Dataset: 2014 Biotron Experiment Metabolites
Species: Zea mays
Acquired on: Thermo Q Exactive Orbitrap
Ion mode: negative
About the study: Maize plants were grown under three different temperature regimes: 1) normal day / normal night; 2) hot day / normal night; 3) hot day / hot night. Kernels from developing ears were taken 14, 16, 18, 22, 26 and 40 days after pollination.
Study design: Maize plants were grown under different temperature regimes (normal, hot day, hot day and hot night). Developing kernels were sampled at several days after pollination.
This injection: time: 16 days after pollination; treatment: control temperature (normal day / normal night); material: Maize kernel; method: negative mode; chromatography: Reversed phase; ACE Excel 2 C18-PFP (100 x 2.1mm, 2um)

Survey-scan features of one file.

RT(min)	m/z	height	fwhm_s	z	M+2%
0.93	349.054	2.1e5	4	-	-
0.93	164.957	2.0e5	4	-	-
0.93	190.018	1.9e5	3	-	-
0.93	575.018	1.7e5	3	-	-
0.93	532.133	1.6e5	3	1	-
0.93	318.130	1.4e5	5	-	-
0.93	687.126	1.4e5	3	-	-
0.93	368.124	1.3e5	2	-	-
0.93	111.009	1.2e5	4	-	-
0.93	168.043	1.0e5	3	-	-
0.93	162.982	1.0e5	3	-	-
0.93	623.203	9.4e4	3	-	-
0.93	514.178	9.4e4	2	-	-
0.93	555.165	9.4e4	3	-	-
0.93	801.077	9.0e4	2	-	-
0.93	917.132	8.3e4	4	-	-
0.93	222.062	8.2e4	2	-	-
0.93	631.149	7.8e4	5	-	-
0.93	186.052	7.7e4	2	-	-
0.93	168.028	7.4e4	3	-	-
0.93	317.054	7.2e4	3	-	-
0.93	454.105	4.0e4	3	-	-
0.93	594.105	4.0e4	3	-	-
0.93	74.024	3.9e4	3	-	-
0.94	486.145	5.1e5	3	1	-
0.94	78.958	2.7e5	3	-	-
0.94	445.072	1.9e5	4	-	-
0.94	126.020	1.7e5	2	-	-
0.94	148.050	1.6e5	3	-	-
0.94	508.076	1.3e5	2	-	-
0.94	209.030	1.2e5	3	-	-
0.94	327.010	1.1e5	3	-	-
0.94	139.004	8.8e4	4	-	-
0.94	229.023	8.4e4	3	-	-
0.94	523.090	7.9e4	1	-	-
0.94	587.158	7.4e4	4	-	-
0.94	349.072	7.3e4	3	-	-
0.94	85.004	3.9e4	1	-	-
0.94	347.075	2.8e5	3	-	-
0.94	116.928	2.3e5	5	-	-
0.94	244.023	1.9e5	4	-	-
0.94	172.061	1.4e5	3	-	-
0.94	458.152	1.4e5	3	-	-
0.94	294.029	1.1e5	4	-	-
0.94	300.049	1.0e5	5	-	-
0.94	333.059	9.2e4	5	-	-
0.94	220.048	8.4e4	2	-	-
0.94	421.076	8.2e4	2	-	-
0.94	241.093	7.4e4	3	-	-
0.94	447.070	7.1e4	3	-	-
0.94	232.046	6.7e4	2	-	-
0.94	273.002	6.5e4	1	-	-
0.95	163.061	4.2e5	4	-	-
0.95	260.026	3.8e5	5	-	-
0.95	537.062	3.4e5	4	-	-
0.95	751.212	2.9e5	6	1	-
0.95	356.999	2.5e5	4	-	-
0.95	275.017	2.5e5	4	-	-
0.95	110.985	1.8e5	5	-	-
0.95	559.044	1.7e5	6	-	-
0.95	852.260	1.5e5	5	-	-
0.95	803.179	1.4e5	5	-	-
0.95	142.975	1.3e5	5	-	-
0.95	457.107	1.2e5	4	-	-
0.95	280.052	4.4e4	3	-	-
0.95	164.947	3.9e4	2	-	-
0.95	276.988	3.6e5	14	-	-
0.95	943.255	2.3e5	9	1	-
0.95	459.045	1.7e5	4	-	-
0.95	262.057	1.7e5	2	-	-
0.95	732.711	1.5e5	3	-	-
0.95	154.974	1.0e5	4	-	-
0.95	901.159	9.7e4	1	-	-
0.95	213.049	9.2e4	4	-	-
0.95	320.067	7.6e4	3	-	-
0.95	88.012	7.5e4	4	-	-
0.95	536.040	7.3e4	2	-	-
0.96	510.144	3.2e5	6	-	-
0.96	323.079	3.2e5	3	-	-
0.96	75.008	2.8e5	3	-	-
0.96	903.268	2.0e5	3	2	-
0.96	72.992	1.9e5	3	-	-
0.96	214.033	1.6e5	5	-	-
0.96	200.018	8.5e4	3	-	-
0.96	966.252	7.3e4	7	-	-
0.96	784.209	4.3e4	3	-	-
0.96	355.088	4.2e4	2	-	-
0.96	321.063	3.5e5	3	1	-
0.96	98.956	9.7e4	4	-	-
0.96	505.178	9.2e4	2	-	-
0.96	322.082	8.6e4	2	-	-
0.96	453.078	8.6e4	3	-	-
0.96	553.116	7.4e4	2	-	-
0.96	243.039	6.9e4	3	-	-
0.96	625.139	4.8e4	3	-	-
0.97	609.132	1.1e5	2	-	-
0.97	208.082	8.8e4	2	-	-
0.97	216.976	4.8e4	2	-	-
0.97	559.082	4.1e4	1	-	-
0.98	338.988	1.5e5	5	-	-
